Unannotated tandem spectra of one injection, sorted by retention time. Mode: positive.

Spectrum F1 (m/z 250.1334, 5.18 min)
+++ (> 50 %)	193.087
++ (10–50 %)	82.029,84.083,91.055,98.057,104.110,115.053,117.068,124.009,131.027,149.100,150.981,155.069,163.976,166.929,169.072,183.086,209.036,221.060,222.995,225.100,225.942

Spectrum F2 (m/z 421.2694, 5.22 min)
+++ (> 50 %)	118.091,127.036,130.049,147.044,149.027,152.034,176.009,183.030,189.081,228.158,229.165,295.164,301.914,332.959,339.209,360.710,366.217,369.712,369.729,371.206,394.732,419.206

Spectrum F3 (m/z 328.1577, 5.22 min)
+++ (> 50 %)	264.123,292.118,310.129
++ (10–50 %)	91.055,97.027,103.054,120.080,132.081,166.087,178.088,229.100,246.113,265.129,268.148,282.134,293.115,310.163,311.128
+ (≤ 10 %)	105.067,244.102,282.129,326.158

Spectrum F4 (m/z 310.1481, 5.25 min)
+++ (> 50 %)	120.082,162.055,264.121,292.113
++ (10–50 %)	90.047,117.065,130.067,147.058,154.086,163.083,166.070,166.088,169.048,184.094,185.067,188.091,188.898,227.969,254.994,279.126,299.835,302.815

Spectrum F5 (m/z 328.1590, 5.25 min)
+++ (> 50 %)	264.124,292.118,310.128
++ (10–50 %)	91.055,120.081,132.081,161.066,166.084,178.083,246.112,311.132
+ (≤ 10 %)	93.071,105.079,117.059,120.069,144.083,178.094,244.097,282.143,286.160,292.155,293.154

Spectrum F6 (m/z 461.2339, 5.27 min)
+++ (> 50 %)	252.074,417.213
++ (10–50 %)	146.091,152.072,154.138,156.064,160.059,162.071,162.084,167.058,187.089,191.088,192.048,213.132,219.091,242.060,250.107,256.044,287.934,418.204,419.203,442.070

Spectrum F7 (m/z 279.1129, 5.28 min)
+++ (> 50 %)	149.024,176.986
++ (10–50 %)	118.942,130.978,135.947,136.953,153.953,153.974,158.973,162.972,173.084,178.999,179.010,194.992,195.993,196.004,200.000,201.046,202.998,209.084,219.056,236.040

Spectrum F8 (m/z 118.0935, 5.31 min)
+++ (> 50 %)	91.055,100.945,112.113,113.965
++ (10–50 %)	114.052

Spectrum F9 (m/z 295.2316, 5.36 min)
+++ (> 50 %)	152.057,278.183
++ (10–50 %)	84.043,109.053,109.074,110.035,116.893,124.076,130.062,135.029,139.083,147.088,157.077,167.095,175.074,182.132,201.094,212.072,224.138,228.089,257.132,279.188

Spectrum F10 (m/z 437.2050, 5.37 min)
+++ (> 50 %)	138.057,186.072,204.083
++ (10–50 %)	122.068,145.057,149.023,168.063,195.042,201.100,238.073,242.901,249.013,290.039,304.150,308.065,322.751,324.152,332.233,358.055,399.809,419.167,434.143

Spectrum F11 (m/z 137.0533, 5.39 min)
+++ (> 50 %)	105.071,110.036,119.033,135.048
++ (10–50 %)	92.052,102.990,124.878

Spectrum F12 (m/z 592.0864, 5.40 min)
+++ (> 50 %)	416.057
++ (10–50 %)	150.970,205.001,242.042,243.038,243.055,244.016,277.010,289.049,289.081,292.049,294.052,354.048,357.707,370.042,416.111,426.034,427.028,444.059,461.044,470.029,583.857

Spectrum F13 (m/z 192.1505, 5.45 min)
+++ (> 50 %)	105.069,133.066,135.045
++ (10–50 %)	79.053,90.046,134.068
+ (≤ 10 %)	89.039,107.049,175.088

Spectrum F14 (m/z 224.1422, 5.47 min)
+++ (> 50 %)	91.054,165.056
++ (10–50 %)	77.038,92.061,93.070,119.050,121.062,146.083,150.030,165.079
+ (≤ 10 %)	80.049,94.093,112.990,125.005,130.067,135.049,152.044,162.055,162.108,163.036,180.130,222.115

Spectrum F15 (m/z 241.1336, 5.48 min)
+++ (> 50 %)	161.108
++ (10–50 %)	84.079,106.066,117.071,118.065,120.082,132.081,134.094,144.081,145.079,146.085,159.967,162.089,178.049,178.084,179.088
+ (≤ 10 %)	116.068,133.082,144.982,149.076,156.030,162.113

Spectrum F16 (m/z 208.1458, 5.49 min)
+++ (> 50 %)	149.060
++ (10–50 %)	97.008,103.053,105.072,107.048,108.930,138.980,140.034,147.040,147.083,149.091,150.068,156.072,158.094,163.032,164.072,173.135,184.951,184.961
+ (≤ 10 %)	106.064,167.028,168.945

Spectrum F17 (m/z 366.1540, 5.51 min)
+++ (> 50 %)	130.064,174.057,177.079,202.071,220.061
++ (10–50 %)	84.044,121.077,131.074,132.081,136.045,147.076,161.068,202.047,219.077,220.081,221.066,232.060,252.059,267.083,275.103,276.106,348.114

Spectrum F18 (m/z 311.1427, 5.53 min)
+++ (> 50 %)	136.076,165.055,182.082
++ (10–50 %)	84.056,91.053,118.093,123.092,140.078,141.105,147.044,147.092,149.022,177.087,182.094,183.099,203.081,230.151,248.095,270.021,274.070,274.179,309.169

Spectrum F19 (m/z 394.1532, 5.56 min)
+++ (> 50 %)	84.044,149.023,162.059,265.083
++ (10–50 %)	84.058,102.054,116.069,120.046,129.078,172.039,183.071,185.098,219.976,225.013,230.049,259.122,259.137,291.078,322.017,331.135,332.083,376.073

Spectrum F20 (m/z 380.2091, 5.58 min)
+++ (> 50 %)	250.123
++ (10–50 %)	134.027,149.075,252.117,362.176
+ (≤ 10 %)	86.064,88.021,116.073,130.048,132.061,179.089,210.141,221.126,226.896,233.100,249.040,251.125,251.863,256.953,259.148,319.883,362.137

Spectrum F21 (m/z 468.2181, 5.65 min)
+++ (> 50 %)	121.075,146.065,158.058,220.133,422.165,468.223
++ (10–50 %)	118.086,130.064,133.066,145.075,158.073,172.952,173.143,177.098,207.101,221.108,244.976,249.171,292.050,295.148,297.882,300.020

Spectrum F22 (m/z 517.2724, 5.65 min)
+++ (> 50 %)	250.118
++ (10–50 %)	121.076,232.108
+ (≤ 10 %)	187.088,233.107,233.111,250.151,251.125

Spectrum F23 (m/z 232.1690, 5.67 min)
+++ (> 50 %)	85.029
++ (10–50 %)	86.032,173.082
+ (≤ 10 %)	144.103

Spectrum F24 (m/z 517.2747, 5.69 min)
+++ (> 50 %)	250.119
++ (10–50 %)	121.077,232.109,233.090,251.123
+ (≤ 10 %)	84.044,187.087,250.148,250.162

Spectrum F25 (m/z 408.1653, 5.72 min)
+++ (> 50 %)	130.065,176.069,200.070,217.094,262.072,263.075,279.099,346.121
++ (10–50 %)	84.044,118.087,134.055,147.078,156.046,198.053,201.085,215.078,222.029,245.062,312.124,346.148,364.133,364.164

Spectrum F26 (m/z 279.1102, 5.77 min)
+++ (> 50 %)	149.023,176.986,203.001
++ (10–50 %)	118.943,121.039,135.946,136.953,148.994,151.007,153.957,156.011,158.979,163.982,173.052,179.000,194.996,196.005,201.041,219.058,219.073,230.873,238.057

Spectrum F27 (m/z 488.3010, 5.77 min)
+++ (> 50 %)	106.061,162.074,169.068,186.139,187.084,193.059,201.066,202.096,220.005,246.183,275.339,284.836,426.995,429.134,444.258
++ (10–50 %)	130.047,203.113,240.049,285.079,316.154,409.001,442.083

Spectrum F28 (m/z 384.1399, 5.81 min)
+++ (> 50 %)	252.074
++ (10–50 %)	162.077,188.057,192.051,253.076
+ (≤ 10 %)	136.062,148.061,234.063,252.104

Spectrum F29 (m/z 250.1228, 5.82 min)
+++ (> 50 %)	103.054,105.063,120.082,122.065,136.063,162.082,192.058,193.086,193.097
++ (10–50 %)	84.043,94.038,121.051,121.071,130.054,131.058,151.071,166.062,167.086,175.077,186.127,193.107,240.965

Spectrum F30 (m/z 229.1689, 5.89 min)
+++ (> 50 %)	85.028,86.096,124.960,189.070,229.172
++ (10–50 %)	97.038,106.979,120.081,130.056,140.116,143.072,145.071,164.070,166.088,173.002,175.125,187.971,194.017,211.092,212.157,215.063,220.878

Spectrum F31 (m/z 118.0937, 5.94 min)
+++ (> 50 %)	87.012,88.946,91.055,105.040,113.964
++ (10–50 %)	82.053

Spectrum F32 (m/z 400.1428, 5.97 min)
+++ (> 50 %)	217.046,270.141
++ (10–50 %)	138.078,141.018,141.071,152.091,155.084,169.070,192.044,198.092,198.120,209.071,214.902,234.102,254.051,258.977,296.293,317.077,331.664,333.107,343.111,355.173

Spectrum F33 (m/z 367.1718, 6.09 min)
+++ (> 50 %)	146.058,188.071,229.098,332.116,349.141
++ (10–50 %)	118.066,130.046,130.066,144.082,156.079,167.074,170.060,193.100,194.104,218.070,230.086,276.124,331.124,331.137,332.138,333.120,350.146

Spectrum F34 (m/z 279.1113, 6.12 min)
+++ (> 50 %)	149.026,149.029,176.983,219.056
++ (10–50 %)	115.055,121.030,135.944,136.953,153.955,158.970,163.970,173.050,178.975,193.098,195.005,197.014,201.046,202.997,215.079,219.026,236.036,277.120

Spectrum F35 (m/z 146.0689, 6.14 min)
+++ (> 50 %)	91.054,118.064,144.081
++ (10–50 %)	89.039,90.045,115.054,116.050,117.058,117.070,143.074
+ (≤ 10 %)	91.062,92.059,117.084,118.088,119.068,128.052

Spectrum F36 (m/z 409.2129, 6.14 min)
+++ (> 50 %)	188.071,205.098
++ (10–50 %)	144.081,146.060,189.074
+ (≤ 10 %)	118.065,159.091,170.060,206.100

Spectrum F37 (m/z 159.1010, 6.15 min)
+++ (> 50 %)	115.055,117.057,130.067,132.080
++ (10–50 %)	89.039,103.058,105.068,116.058,142.066
+ (≤ 10 %)	90.046,104.049,115.065,116.047,117.080,125.005,131.071,131.084,140.051,142.100,146.085,157.085

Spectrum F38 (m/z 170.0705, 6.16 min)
+++ (> 50 %)	115.056,142.067
++ (10–50 %)	89.040,116.056,141.057
+ (≤ 10 %)	84.960,85.009,89.059,90.042,102.950,115.999,130.067,143.074

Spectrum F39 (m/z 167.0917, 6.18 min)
+++ (> 50 %)	135.056
++ (10–50 %)	90.035,95.086,107.062,118.039,119.035,120.045,120.081,121.037,122.063,152.061,153.061
+ (≤ 10 %)	81.034,101.128,111.969,118.048,118.061,135.161,165.036

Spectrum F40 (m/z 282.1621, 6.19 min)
+++ (> 50 %)	177.102,240.135
++ (10–50 %)	83.062,116.072,135.092,136.071,240.165
+ (≤ 10 %)	91.051,135.106,149.070,178.099,178.109,181.097,219.103,222.127,234.098,241.138,264.131,264.141

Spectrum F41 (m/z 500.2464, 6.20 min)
+++ (> 50 %)	296.123
++ (10–50 %)	84.044,135.050,150.057,151.061,167.082,167.109,264.096,278.113,297.129
+ (≤ 10 %)	83.060,130.051,136.042,136.054,136.063,150.049,159.100,188.067,189.100,205.095,264.120,297.005

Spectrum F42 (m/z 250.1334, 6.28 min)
+++ (> 50 %)	91.055,193.090
++ (10–50 %)	84.046,105.049,118.074,118.083,119.068,121.077,121.101,128.063,147.081,162.084,165.063,185.978,187.091,190.940,197.003,199.097,200.094,210.121,212.959,225.128

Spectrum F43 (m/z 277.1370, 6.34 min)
+++ (> 50 %)	149.023,176.984
++ (10–50 %)	77.040,132.994,144.079,153.954,158.971,159.093,171.051,173.054,177.005,179.002,194.995,200.002,203.001,216.100,216.121,219.059,221.012,232.104
+ (≤ 10 %)	148.992,155.050

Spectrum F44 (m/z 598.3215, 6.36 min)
+++ (> 50 %)	110.073,338.145,407.226,534.150,598.318
++ (10–50 %)	223.168,262.006,269.158,336.134,362.151,369.935,419.181,436.174,459.067,479.843,518.159,522.174,522.664,528.353,578.510,584.379,589.170

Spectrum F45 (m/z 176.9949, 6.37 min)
+++ (> 50 %)	84.045,106.996,125.003,128.950,136.061,150.051
++ (10–50 %)	83.018,90.951,97.010,97.025,120.986,135.922,146.065

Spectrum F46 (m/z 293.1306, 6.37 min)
+++ (> 50 %)	165.053,182.081
++ (10–50 %)	84.043,86.094,91.054,136.079,143.054,175.120,241.134,246.128,247.094,247.108
+ (≤ 10 %)	100.047,119.046,121.081,150.107,153.080,166.058,166.088,188.076,213.081,225.057

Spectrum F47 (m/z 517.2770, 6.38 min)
+++ (> 50 %)	121.076,250.119
++ (10–50 %)	232.107,250.147,251.126,268.129
+ (≤ 10 %)	84.043,121.098,136.054,185.125,186.108,233.116,245.118,255.177,269.131,331.023,394.105,453.697,457.162,457.550,467.080,499.227

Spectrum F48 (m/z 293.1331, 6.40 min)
+++ (> 50 %)	136.077,182.079,191.116
++ (10–50 %)	86.097,119.047,123.045,132.080,135.052,136.080,165.038,165.055,168.154,173.100,181.053,183.090,187.115,194.051,213.124,234.154,247.107,249.113,254.147

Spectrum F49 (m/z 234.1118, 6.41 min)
+++ (> 50 %)	152.072,170.083,188.094
++ (10–50 %)	97.010,106.990,107.049,110.042,142.083,165.005,165.034,170.031,176.074,193.029,198.073,204.105,213.996,216.912
+ (≤ 10 %)	96.046,114.994,175.020,188.126,190.991

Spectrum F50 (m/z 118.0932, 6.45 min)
+++ (> 50 %)	91.053,96.034,105.038,115.055

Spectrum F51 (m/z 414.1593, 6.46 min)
+++ (> 50 %)	267.077
++ (10–50 %)	84.043,111.026,135.027,152.070,162.042,164.054,182.053,182.064,250.053,267.094,268.074,268.085,281.099,293.092,321.108,350.110
+ (≤ 10 %)	130.047,195.046,321.083,340.090,351.171

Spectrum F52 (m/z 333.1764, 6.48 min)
+++ (> 50 %)	145.075,187.088
++ (10–50 %)	130.060,146.077,168.062,169.076,169.090,185.107,192.073,204.112,286.121
+ (≤ 10 %)	118.063,143.063,153.948,155.134,159.997,177.065,180.080,209.093,233.042,249.033,250.938

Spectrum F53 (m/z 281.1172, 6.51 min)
+++ (> 50 %)	279.095
++ (10–50 %)	136.061,149.024,149.043,150.028,152.111,153.959,154.982,178.995,219.058,224.140,238.947,279.139
+ (≤ 10 %)	77.039,90.947,117.067,121.027,135.945,150.977,193.014,261.109,279.121

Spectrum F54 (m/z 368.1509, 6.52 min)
+++ (> 50 %)	106.065,307.113,324.140
++ (10–50 %)	91.050,118.063,130.071,145.074,147.092,151.088,160.044,162.045,173.044,174.059,175.085,175.095,189.065,196.026,209.094,279.117,307.136,308.118,325.138

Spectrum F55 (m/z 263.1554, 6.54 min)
+++ (> 50 %)	153.954,156.060,166.084,176.990,221.010
++ (10–50 %)	84.045,91.052,117.970,130.063,136.956,146.045,155.995,167.036,169.965,170.121,182.056,186.948,191.151,223.129,233.094,256.980,263.156

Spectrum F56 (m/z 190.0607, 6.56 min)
+++ (> 50 %)	89.037,105.068,133.063
++ (10–50 %)	90.047,98.986,99.007,100.072,105.078,107.091,108.914,116.048,116.057,122.034,129.066,133.085,147.083,148.076,160.953,162.061,163.050,163.060,163.073

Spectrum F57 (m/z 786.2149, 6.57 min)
+++ (> 50 %)	348.068,439.101
++ (10–50 %)	136.062,349.076,440.107
+ (≤ 10 %)	243.089,250.090,348.092,348.107,349.060,359.126,359.140,360.123,361.181,396.083,403.018,422.093,435.973,441.100,458.116,535.114,771.743

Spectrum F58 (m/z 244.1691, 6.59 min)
+++ (> 50 %)	85.028,185.081
++ (10–50 %)	83.050,101.058
+ (≤ 10 %)	84.056,186.090

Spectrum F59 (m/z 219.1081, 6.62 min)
+++ (> 50 %)	176.984
++ (10–50 %)	91.056,93.068,99.080,100.966,108.960,116.045,120.944,120.956,132.993,135.943,136.954,137.038,141.960,144.061,148.960,151.008,158.969,162.966,165.054,176.009,190.052

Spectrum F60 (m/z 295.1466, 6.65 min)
+++ (> 50 %)	120.081,166.085
++ (10–50 %)	84.044,103.055,121.087,167.091,232.096
+ (≤ 10 %)	91.054,131.049,149.061,186.098,278.088,278.106

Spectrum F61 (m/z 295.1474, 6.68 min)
+++ (> 50 %)	120.081,166.086
++ (10–50 %)	84.044,103.056,130.050,186.092,232.095
+ (≤ 10 %)	104.061,121.086,186.108,278.104

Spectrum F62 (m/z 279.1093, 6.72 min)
+++ (> 50 %)	149.024,176.984
++ (10–50 %)	95.001,135.946,150.027,153.955,171.027,177.003,177.085,177.982,178.998,201.046,203.001,219.063,236.036
+ (≤ 10 %)	121.022,136.953,178.078,197.014,236.006,248.111,263.137

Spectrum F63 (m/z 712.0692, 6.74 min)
+++ (> 50 %)	173.128,201.127
++ (10–50 %)	128.107,129.099,129.108,174.127,201.146,226.118,228.131,230.116,240.131,258.148,262.103,283.139,329.184,384.190,428.255,440.195,451.232,535.234,660.301,706.016
